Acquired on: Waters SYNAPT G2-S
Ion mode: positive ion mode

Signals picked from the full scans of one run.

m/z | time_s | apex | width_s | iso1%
537.168 | 182 | 2.4e2 | 15 | -
174.089 | 182 | 2.2e2 | 19 | -
199.179 | 182 | 2.2e2 | 39 | -
240.230 | 183 | 4.0e2 | 10 | -
150.112 | 183 | 2.9e2 | 11 | -
226.107 | 183 | 2.6e2 | 4 | -
503.100 | 183 | 2.2e2 | 5 | -
614.177 | 183 | 2.1e2 | 20 | -
267.000 | 183 | 2.1e2 | 10 | -
786.236 | 183 | 1.9e2 | 7 | -
327.377 | 183 | 1.8e2 | 13 | -
356.065 | 184 | 2.3e2 | 30 | -
149.026 | 184 | 2.2e2 | 9 | -
124.075 | 184 | 2.0e2 | 10 | -
342.017 | 184 | 1.7e2 | 9 | -
762.203 | 185 | 4.4e2 | 14 | -
552.630 | 185 | 3.1e2 | 5 | -
327.199 | 185 | 2.7e2 | 11 | -
688.208 | 185 | 2.1e2 | 11 | -
230.138 | 186 | 2.2e2 | 28 | -
663.442 | 186 | 2.2e2 | 8 | -
786.225 | 186 | 2.1e2 | 32 | -
150.076 | 186 | 2.0e2 | 6 | -
126.055 | 186 | 2.0e2 | 7 | -
474.465 | 187 | 3.6e2 | 11 | -
460.472 | 187 | 3.6e2 | 13 | -
422.472 | 187 | 3.6e2 | 32 | -
418.241 | 187 | 2.7e2 | 32 | -
114.893 | 187 | 1.8e2 | 11 | -
638.300 | 187 | 1.7e2 | 15 | -
281.088 | 188 | 2.4e2 | 3 | -
209.171 | 188 | 2.2e2 | 15 | -
357.066 | 188 | 1.7e2 | 14 | -
725.223 | 188 | 1.7e2 | 6 | -
613.181 | 189 | 3.4e2 | 7 | -
708.128 | 189 | 2.1e2 | 13 | -
802.241 | 190 | 5.0e2 | 15 | -
593.439 | 190 | 1.8e2 | 22 | -
346.345 | 191 | 2.6e2 | 47 | -
407.180 | 191 | 2.0e2 | 9 | -
